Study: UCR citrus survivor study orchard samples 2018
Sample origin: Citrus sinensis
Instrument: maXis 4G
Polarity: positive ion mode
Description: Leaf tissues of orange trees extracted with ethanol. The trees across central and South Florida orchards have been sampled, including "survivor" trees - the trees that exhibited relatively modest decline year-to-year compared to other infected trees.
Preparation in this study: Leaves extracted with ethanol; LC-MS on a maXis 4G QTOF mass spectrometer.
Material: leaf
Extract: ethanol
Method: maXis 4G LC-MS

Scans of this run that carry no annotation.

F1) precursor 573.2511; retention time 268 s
* 573.251=1000
* 571.146=44
* 397.157=38
* 367.189=39
* 349.145=108
* 346.243=45
* 345.238=135
* 340.129=50
* 323.119=58
* 309.123=39
* 297.107=67
* 228.039=42
* 203.035=39
* 183.116=43
* 163.043=49
* 161.056=38
* 125.058=47
* 105.034=55

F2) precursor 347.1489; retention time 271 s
* 347.151=1000
* 329.143=205
* 287.129=569
* 273.075=426
* 271.089=202
* 245.078=938
* 243.169=104
* 243.067=104
* 232.068=133
* 231.064=362
* 227.068=364
* 219.027=917
* 217.086=103
* 217.010=117
* 215.032=282
* 191.036=120
* 175.040=191
* 131.049=138

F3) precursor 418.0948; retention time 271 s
* 418.095=396
* 343.067=140
* 315.064=92
* 289.089=110
* 287.073=449
* 273.060=521
* 253.088=190
* 246.082=80
* 245.082=115
* 244.109=145
* 243.101=1000
* 213.049=94
* 201.052=112
* 189.055=597
* 176.001=423
* 157.989=108
* 139.020=97
* 101.999=120

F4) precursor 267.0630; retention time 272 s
* 267.065=1000
* 249.148=42
* 234.110=46
* 231.133=29
* 197.055=31
* 182.997=28
* 181.080=29
* 173.101=29
* 161.064=38
* 156.965=28
* 148.085=31
* 143.049=27
* 136.082=32
* 136.040=76
* 115.070=56
* 113.057=46
* 95.086=32
* 83.084=31

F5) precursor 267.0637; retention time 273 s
* 267.065=1000
* 264.912=9
* 257.054=21
* 241.143=9
* 234.111=14
* 232.149=17
* 219.067=11
* 153.042=17
* 151.111=22
* 139.008=22
* 136.040=90
* 129.070=12
* 113.061=17

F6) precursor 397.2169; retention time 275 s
* 397.218=129
* 304.143=190
* 303.139=1000
* 275.144=70
* 266.161=36
* 265.158=122
* 237.128=76
* 225.127=44
* 223.112=98
* 221.096=39
* 219.082=55
* 199.111=92
* 197.096=119
* 174.097=52
* 173.096=259
* 171.080=35
* 155.085=184
* 145.065=68

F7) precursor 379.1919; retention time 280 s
* 379.193=113
* 161.005=35
* 160.011=45
* 159.009=1000
* 95.010=102

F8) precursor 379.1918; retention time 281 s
* 379.193=112
* 161.005=37
* 160.012=43
* 159.009=1000
* 95.010=114

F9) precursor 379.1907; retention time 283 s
* 379.191=116
* 161.003=39
* 160.012=45
* 159.008=1000
* 95.010=119

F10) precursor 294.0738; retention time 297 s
* 294.071=651
* 292.106=201
* 267.047=153
* 263.061=170
* 252.072=721
* 251.070=1000
* 247.009=153
* 245.081=240
* 229.080=157
* 227.066=197
* 219.062=197
* 216.854=157
* 203.054=175
* 199.135=153
* 189.055=175
* 182.047=175
* 123.122=166
* 81.070=153

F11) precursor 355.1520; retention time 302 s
* 355.153=1000
* 337.129=52
* 289.138=42
* 287.092=272
* 286.122=51
* 286.085=197
* 284.019=41
* 268.113=67
* 268.071=77
* 239.111=43
* 227.030=91
* 198.030=104
* 185.086=47
* 133.098=71
* 120.081=48
* 119.049=42
* 105.067=61
* 86.099=51

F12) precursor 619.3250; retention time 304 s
* 367.109=231
* 363.242=179
* 362.241=199
* 361.234=1000
* 346.138=104
* 345.130=258
* 327.124=128
* 285.113=87
* 283.096=257
* 281.079=323
* 279.066=235
* 273.062=82
* 259.166=420
* 259.101=89
* 227.034=92
* 125.058=82
* 117.070=92
* 81.029=87

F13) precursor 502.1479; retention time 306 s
* 502.150=188
* 484.174=34
* 484.125=38
* 466.129=100
* 261.117=33
* 259.165=113
* 259.093=185
* 258.148=159
* 258.075=1000
* 257.069=37
* 245.081=67
* 243.055=74
* 241.085=34
* 229.087=83
* 226.122=55
* 204.078=46
* 189.053=43
* 175.039=39

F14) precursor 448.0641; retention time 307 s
* 448.066=280
* 283.077=40
* 282.083=56
* 281.079=419
* 255.062=21
* 196.005=42
* 195.012=153
* 194.009=1000
* 165.980=35
* 136.020=21
* 88.076=24

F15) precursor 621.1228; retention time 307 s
* 621.122=1000
* 618.332=52
* 603.367=47
* 533.123=65
* 501.323=71
* 483.309=106
* 465.296=73
* 348.044=53
* 347.038=149
* 297.075=86
* 284.057=49
* 267.061=56
* 265.080=60
* 227.031=202
* 225.053=78
* 217.131=46
* 205.049=70
* 145.097=58

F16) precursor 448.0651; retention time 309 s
* 448.063=291
* 445.226=92
* 335.712=72
* 282.080=177
* 281.079=245
* 258.087=69
* 257.087=73
* 229.085=87
* 214.083=73
* 206.083=225
* 203.078=92
* 200.104=104
* 194.009=1000
* 191.058=108
* 189.061=110
* 165.977=181
* 137.060=107
* 132.048=81

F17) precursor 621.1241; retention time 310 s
* 621.124=417
* 618.320=76
* 501.327=112
* 469.333=132
* 451.320=243
* 433.312=163
* 381.277=250
* 363.280=81
* 361.239=87
* 347.042=213
* 330.157=90
* 295.247=99
* 281.075=79
* 201.164=91
* 171.114=106
* 157.100=96
* 139.022=107
* 137.027=1000

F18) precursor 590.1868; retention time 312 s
* 590.183=162
* 588.179=165
* 361.233=181
* 349.144=127
* 343.140=236
* 342.132=245
* 340.118=252
* 335.124=164
* 330.158=693
* 273.062=102
* 272.057=135
* 244.060=106
* 204.100=500
* 162.056=158
* 145.046=109
* 134.059=105
* 127.038=139
* 120.044=1000

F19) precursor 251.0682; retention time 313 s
* 251.070=1000
* 248.095=79
* 218.995=53
* 198.048=83
* 195.047=75
* 193.084=53
* 188.050=59
* 183.034=85
* 182.079=71
* 180.099=77
* 166.093=73
* 164.117=65
* 153.024=69
* 137.057=57
* 133.106=55
* 120.046=67
* 117.069=57
* 115.073=148

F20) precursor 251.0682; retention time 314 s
* 251.069=1000
* 249.147=75
* 228.039=104
* 221.130=99
* 195.069=172
* 187.103=45
* 177.042=87
* 170.125=65
* 166.081=97
* 146.052=75
* 138.058=72
* 134.059=92
* 109.040=114
* 106.036=72
* 105.033=274
* 93.071=119

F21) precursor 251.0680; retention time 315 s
* 251.066=1000
* 249.100=202
* 244.928=135
* 234.164=112
* 228.021=85
* 184.076=108
* 181.091=121
* 177.052=144
* 166.092=202
* 163.039=161
* 136.036=247
* 109.064=103
* 105.030=565
* 83.048=170

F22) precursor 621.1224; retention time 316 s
* 621.122=1000
* 419.185=34
* 391.154=32
* 347.038=244
* 346.031=49
* 324.079=79
* 322.138=45
* 297.068=56
* 273.055=37
* 268.169=53
* 267.057=54
* 265.084=177
* 257.039=35
* 227.100=31
* 227.035=171
* 226.066=44
* 225.052=73
* 212.045=106

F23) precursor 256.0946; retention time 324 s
* 256.096=601
* 244.075=109
* 229.050=1000
* 227.071=168
* 219.065=58
* 217.091=84
* 217.051=90
* 215.069=61
* 205.050=300
* 203.037=61
* 202.027=186
* 201.052=135
* 189.051=127
* 188.033=138
* 187.037=70
* 177.055=87
* 171.077=117
* 160.076=63

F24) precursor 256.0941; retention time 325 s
* 256.093=161
* 244.076=234
* 241.092=136
* 229.050=1000
* 227.067=231
* 217.087=143
* 217.053=156
* 213.063=236
* 205.048=339
* 203.034=176
* 202.087=186
* 202.028=116
* 201.051=327
* 199.082=161
* 189.051=276
* 177.056=111
* 174.032=118
* 173.058=229

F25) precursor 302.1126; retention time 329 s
* 302.109=1000
* 288.083=68
* 287.079=274
* 286.071=104
* 272.051=81
* 270.070=52
* 269.139=48
* 269.068=71
* 258.076=140
* 257.069=47
* 244.060=54
* 241.144=68
* 241.073=99
* 181.126=69
* 163.076=67
* 136.087=39
* 135.082=106
* 107.086=119

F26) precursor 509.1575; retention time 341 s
* 509.161=69
* 401.116=87
* 305.084=25
* 300.088=30
* 299.089=210
* 283.083=31
* 282.083=161
* 281.079=1000
* 269.078=69
* 259.096=66
* 252.070=40
* 251.069=336
* 229.050=25
* 227.031=29

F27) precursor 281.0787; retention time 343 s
* 281.079=1000
* 196.113=7

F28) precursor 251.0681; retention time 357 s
* 251.071=1000
* 249.175=38
* 219.112=42
* 201.031=50
* 196.068=64
* 195.067=57
* 193.080=87
* 189.098=57
* 188.064=47
* 183.082=42
* 177.054=57
* 171.069=35
* 163.083=34
* 158.072=42
* 141.024=42
* 120.045=74
* 113.065=47
* 105.033=43

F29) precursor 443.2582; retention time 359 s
* 443.257=107
* 425.237=117
* 349.187=189
* 331.171=316
* 276.115=111
* 275.104=105
* 251.108=139
* 243.102=94
* 213.127=328
* 203.070=98
* 189.054=120
* 188.114=137
* 187.112=1000
* 185.100=125
* 172.087=145
* 171.079=141
* 155.084=190
* 147.081=123

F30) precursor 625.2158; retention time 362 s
* 505.175=45
* 504.678=48
* 504.175=62
* 393.131=125
* 392.128=943
* 387.133=46
* 386.132=346
* 384.126=125
* 383.124=744
* 289.090=79
* 281.047=46
* 280.086=313
* 271.081=307
* 263.076=71
* 262.075=1000
* 225.091=79
* 211.075=53
* 210.067=115

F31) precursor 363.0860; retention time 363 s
* 363.086=60
* 190.058=126
* 189.055=1000
* 159.044=51
* 131.049=261

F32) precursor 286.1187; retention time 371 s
* 275.079=75
* 273.062=124
* 272.087=118
* 271.084=1000
* 270.077=619
* 256.061=53
* 255.050=74
* 243.088=236
* 242.081=365
* 241.073=135
* 229.083=45
* 228.065=229
* 227.058=56
* 226.085=48
* 225.081=47
* 214.085=50
* 200.072=74
* 199.063=57

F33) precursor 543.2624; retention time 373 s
* 298.274=25
* 287.124=88
* 286.121=421
* 282.139=21
* 281.135=208
* 280.264=36
* 280.131=1000

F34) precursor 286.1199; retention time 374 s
* 282.106=472
* 273.095=461
* 273.064=280
* 272.083=128
* 271.083=1000
* 270.076=487
* 264.092=502
* 256.062=108
* 255.054=131
* 243.140=101
* 242.078=179
* 241.075=187
* 229.084=189
* 227.058=112
* 187.064=103
* 169.052=132
* 160.046=166
* 131.052=144

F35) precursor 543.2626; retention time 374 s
* 540.149=21
* 304.088=25
* 298.275=174
* 287.124=59
* 286.120=335
* 281.268=66
* 281.134=162
* 280.265=317
* 280.131=1000
* 258.108=23
* 250.254=21
* 245.115=22
* 242.118=35
* 189.060=27

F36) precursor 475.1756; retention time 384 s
* 251.069=155
* 246.117=31
* 246.084=38
* 245.116=96
* 245.082=395
* 244.105=86
* 243.100=88
* 232.107=52
* 231.102=319
* 230.090=102
* 229.086=216
* 204.073=94
* 203.071=1000
* 189.054=46
* 187.040=100
* 176.043=57
* 175.039=645
* 147.044=37

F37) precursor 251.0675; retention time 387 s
* 251.068=1000
* 235.137=150
* 234.128=238
* 220.113=208
* 218.081=105
* 208.115=79
* 205.086=84
* 196.106=79
* 195.103=50
* 195.060=99
* 194.096=116
* 180.077=86
* 173.142=69
* 161.068=50
* 137.027=53
* 123.079=48
* 115.011=53
* 112.992=45

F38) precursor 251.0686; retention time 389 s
* 251.068=1000
* 235.133=148
* 234.127=181
* 221.115=92
* 221.082=81
* 219.170=81
* 216.029=84
* 195.056=140
* 190.995=86
* 182.093=140
* 179.080=84
* 163.029=99
* 159.035=196
* 149.016=92
* 123.013=97
* 113.059=92
* 105.068=94
* 95.084=107

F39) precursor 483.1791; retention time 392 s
* 483.178=440
* 481.198=1000
* 480.149=200
* 354.131=65
* 307.129=69
* 282.123=54
* 281.115=287
* 267.104=51
* 265.084=86
* 259.094=98
* 252.072=140
* 251.069=175
* 229.086=91
* 203.069=174
* 190.056=128
* 189.054=731
* 159.042=92
* 131.049=151

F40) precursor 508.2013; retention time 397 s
* 506.191=25
* 404.157=29
* 395.654=72
* 395.152=152
* 389.155=24
* 291.106=74
* 285.110=178
* 282.100=43
* 268.104=116
* 267.100=1000
* 265.085=105
* 264.122=26
* 246.122=34
* 245.117=233
* 134.060=44

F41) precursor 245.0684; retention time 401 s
* 245.069=1000
* 243.055=12
* 229.041=17
* 215.027=13
* 213.047=13
* 203.028=12
* 202.017=11
* 190.021=30
* 189.017=153
* 188.002=9
* 187.002=31
* 177.018=37
* 175.004=11
* 159.011=19
* 132.026=11
* 131.023=44
* 107.048=14
* 85.084=10

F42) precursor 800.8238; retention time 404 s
* 644.754=28
* 644.255=36
* 494.166=183
* 493.163=1000
* 491.188=31
* 489.190=70
* 488.685=125
* 488.186=210
* 350.129=68
* 341.122=105
* 332.119=105
* 313.143=55
* 271.098=21
* 266.089=44
* 265.084=411
* 251.069=118

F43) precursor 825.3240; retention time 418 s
* 495.168=64
* 494.166=291
* 493.162=1000
* 355.151=50
* 313.144=25
* 265.084=116
* 251.066=39

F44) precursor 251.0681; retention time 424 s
* 251.066=1000
* 240.088=83
* 236.149=96
* 235.118=111
* 220.108=96
* 217.190=102
* 215.068=102
* 212.068=159
* 210.100=89
* 199.098=127
* 173.982=67
* 168.082=127
* 167.079=99
* 166.085=102
* 156.097=156
* 135.120=124
* 120.037=80
* 105.032=76

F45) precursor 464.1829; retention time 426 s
* 464.184=626
* 288.088=42
* 283.095=24
* 267.090=32
* 266.087=105
* 265.084=1000
* 223.095=25
* 222.088=170

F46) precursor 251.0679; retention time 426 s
* 251.069=1000
* 249.186=127
* 235.023=124
* 232.025=270
* 219.112=127
* 199.064=124
* 195.066=195
* 167.090=161
* 166.086=135
* 159.030=131
* 156.089=120
* 141.053=157
* 141.020=131
* 131.047=150
* 131.000=139
* 121.102=142
* 113.058=146
* 106.071=124

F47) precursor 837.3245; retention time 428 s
* 611.393=31
* 495.171=63
* 494.167=295
* 493.163=1000
* 367.153=95
* 266.087=20
* 265.084=143
* 251.068=57

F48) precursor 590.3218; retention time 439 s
* 590.322=1000
* 544.270=29
* 487.439=37
* 469.427=67
* 452.415=34
* 451.414=61
* 433.398=43
* 381.355=37
* 338.171=49
* 331.292=45
* 325.192=83
* 324.189=381
* 310.170=55
* 308.153=44
* 306.176=29
* 294.134=66
* 268.113=56
* 201.204=34

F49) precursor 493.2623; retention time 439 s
* 493.265=1000
* 477.316=47
* 476.318=83
* 422.258=32
* 267.157=49
* 266.211=73
* 266.138=28
* 265.135=109
* 251.146=30
* 248.191=42
* 246.172=29
* 224.188=42
* 213.097=72
* 189.091=31
* 184.112=57
* 175.071=40
* 163.180=28
* 133.129=30

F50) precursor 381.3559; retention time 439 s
* 381.358=1000
* 364.349=159
* 363.342=502
* 313.210=287
* 257.135=113
* 232.142=116
* 213.208=135
* 201.202=200
* 189.204=113
* 187.190=125
* 157.133=171
* 147.147=158
* 145.129=131
* 134.087=238
* 121.125=114
* 119.109=120
* 109.123=150
* 81.087=120

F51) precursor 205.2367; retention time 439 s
* 205.236=1000
* 177.198=49
* 149.162=424
* 148.151=76
* 147.146=59
* 135.144=232
* 123.142=204
* 122.127=49
* 121.125=221
* 111.137=52
* 110.127=71
* 109.123=422
* 107.107=165
* 96.109=52
* 95.104=441
* 93.088=136
* 83.102=52
* 81.086=105

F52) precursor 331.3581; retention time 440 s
* 331.361=399
* 261.289=104
* 244.274=196
* 243.270=1000
* 169.152=44
* 147.177=43
* 133.154=29
* 129.106=41
* 121.150=41
* 119.135=46
* 112.092=39
* 111.087=765
* 109.146=50
* 107.129=56
* 95.122=53
* 82.068=37
* 81.102=54
* 81.063=945

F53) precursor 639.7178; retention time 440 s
* 333.367=20
* 332.362=235
* 331.359=1000
* 261.287=27
* 244.274=40
* 243.271=273
* 169.153=37
* 163.213=25
* 111.086=138
* 81.064=122

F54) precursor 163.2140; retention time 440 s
* 163.214=1000
* 135.173=45
* 121.150=44
* 108.132=48
* 107.128=750
* 105.112=19
* 95.124=71
* 93.107=27
* 83.119=29
* 81.103=363
* 79.086=60

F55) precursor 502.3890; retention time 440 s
* 502.388=1000
* 500.382=76
* 458.354=86
* 457.350=339
* 382.438=71
* 381.436=165
* 363.416=93
* 308.300=63
* 287.190=179
* 286.186=699
* 281.195=53
* 259.185=59
* 258.179=551
* 229.180=89
* 215.144=143
* 189.130=92
* 175.108=61
* 133.153=64

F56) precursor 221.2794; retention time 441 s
* 221.279=1000
* 203.261=937
* 175.219=79
* 165.193=39
* 163.213=104
* 161.197=99
* 149.193=218
* 147.176=254
* 135.171=138
* 133.154=159
* 123.166=159
* 121.149=133
* 119.134=137
* 109.145=132
* 107.128=83
* 105.111=63
* 95.124=198
* 81.103=78

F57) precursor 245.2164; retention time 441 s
* 245.216=1000
* 243.201=18
* 215.160=20
* 203.152=20
* 202.139=41
* 201.138=20
* 190.136=73
* 189.132=262
* 188.149=19
* 187.115=39
* 177.125=38
* 176.113=34
* 175.108=40
* 171.149=19
* 161.122=24
* 159.107=29
* 131.102=95
* 128.112=19

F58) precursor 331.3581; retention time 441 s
* 331.359=324
* 261.288=66
* 245.179=63
* 244.274=137
* 243.270=1000
* 169.151=35
* 161.201=39
* 147.176=53
* 135.171=52
* 133.155=43
* 129.104=60
* 121.148=34
* 119.134=45
* 111.086=575
* 107.128=115
* 95.125=48
* 81.103=51
* 81.064=867

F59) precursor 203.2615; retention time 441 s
* 203.262=1000
* 175.218=42
* 161.198=114
* 149.192=80
* 148.180=39
* 147.176=333
* 135.171=53
* 134.159=31
* 133.155=203
* 123.166=49
* 121.150=85
* 119.132=229
* 109.145=131
* 107.128=65
* 105.112=101
* 95.123=184
* 93.108=33
* 81.102=112

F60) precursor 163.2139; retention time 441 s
* 163.214=1000
* 135.172=23
* 121.150=56
* 108.132=29
* 107.129=666
* 95.124=43
* 93.107=50
* 83.119=15
* 81.102=273
* 79.085=55
